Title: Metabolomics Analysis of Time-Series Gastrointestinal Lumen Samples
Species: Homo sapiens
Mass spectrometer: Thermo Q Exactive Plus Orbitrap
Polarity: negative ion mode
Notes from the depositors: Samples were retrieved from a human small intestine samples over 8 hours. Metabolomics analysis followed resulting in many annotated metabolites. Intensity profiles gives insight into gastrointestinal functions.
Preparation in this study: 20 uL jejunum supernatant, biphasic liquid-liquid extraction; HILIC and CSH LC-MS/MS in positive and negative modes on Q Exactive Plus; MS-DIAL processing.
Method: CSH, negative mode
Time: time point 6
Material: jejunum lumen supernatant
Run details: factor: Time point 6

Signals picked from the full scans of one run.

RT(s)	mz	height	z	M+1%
124	352.928	9.1e4	-	-
125	414.886	1.3e5	-	-
125	299.005	1.2e5	-	-
125	181.008	9.8e4	-	-
125	374.893	1.8e5	-	-
125	328.983	1.1e5	-	-
126	267.232	3.4e5	-	-
126	474.852	1.0e5	-	-
126	142.039	9.7e4	-	-
127	396.929	1.5e5	-	-
127	437.289	2.2e5	-	-
127	413.245	1.1e5	-	-
128	301.216	4.2e5	-	-
128	215.081	8.2e4	-	-
128	212.099	1.5e5	-	-
128	418.911	1.0e5	-	-
128	312.897	9.0e4	-	-
128	336.909	9.8e4	-	-
128	118.968	8.6e4	-	-
129	137.026	3.3e5	-	-
129	393.294	9.0e4	-	-
129	288.908	3.1e5	-	-
129	292.890	2.7e5	-	-
130	233.923	2.4e5	-	-
130	445.220	1.7e5	-	-
130	370.242	1.3e5	-	-
130	370.867	1.0e5	-	-
130	232.978	3.9e5	-	-
130	310.901	2.8e5	-	-
130	469.264	2.3e5	-	-
130	220.019	1.6e5	-	-
130	505.373	1.3e5	-	-
130	447.217	1.1e5	-	-
130	298.129	1.1e5	-	-
130	175.952	1.1e5	-	-
130	316.922	8.6e4	-	-
130	213.088	1.6e5	-	-
130	419.255	1.6e5	-	-
131	568.360	6.1e5	1	30
131	156.942	2.9e5	-	-
131	508.339	1.8e5	-	-
131	558.330	1.3e5	-	-
131	650.364	1.0e5	-	-
131	136.935	9.7e4	-	-
131	297.996	6.3e4	-	-
131	139.005	3.5e5	-	-
131	135.034	2.3e5	-	-
131	664.379	2.1e5	1	24
131	166.031	2.1e5	-	-
131	332.269	1.7e5	-	-
131	240.869	1.3e5	-	-
131	226.090	1.1e5	-	-
131	119.023	1.0e5	-	-
131	215.081	9.6e4	-	-
132	281.247	1.3e5	-	-
132	409.243	1.1e5	-	-
132	227.200	9.1e4	-	-
132	584.356	7.4e4	-	-
132	389.245	3.2e5	-	-
132	394.261	1.2e5	-	-
132	181.070	1.1e5	-	-
133	561.377	1.8e5	-	-
133	242.984	9.7e4	-	-
133	172.960	8.2e4	-	-
133	155.000	3.7e5	-	-
133	479.212	1.8e5	-	-
133	562.310	1.8e5	-	-
134	173.956	4.8e5	-	-
134	387.250	3.0e5	-	-
134	382.276	2.6e5	-	-
134	401.235	1.9e5	-	-
134	123.900	1.2e5	-	-
134	174.961	1.1e5	-	-
134	384.273	1.1e5	-	-
134	293.248	1.0e5	-	-
134	403.231	1.0e5	-	-
134	284.267	8.4e4	-	-
135	215.081	7.4e4	-	-
135	150.054	1.3e5	-	-
135	364.888	9.4e4	-	-
136	287.910	1.0e5	-	-
136	434.859	1.1e5	-	-
136	171.137	1.3e5	-	-
136	118.968	8.4e4	-	-
137	297.996	9.1e4	-	-
137	256.956	8.1e4	-	-
137	314.926	3.0e5	-	-
137	116.024	1.1e5	-	-
137	121.028	9.6e4	-	-
138	116.971	2.1e5	-	-
138	358.945	1.1e5	-	-
138	316.922	9.7e4	-	-
138	201.948	9.4e4	-	-
138	142.039	8.2e4	-	-
138	209.933	1.5e5	-	-
138	215.081	7.4e4	-	-
139	364.888	8.9e4	-	-
139	268.900	9.2e4	-	-
140	422.256	1.3e5	-	-
140	316.209	1.2e5	-	-
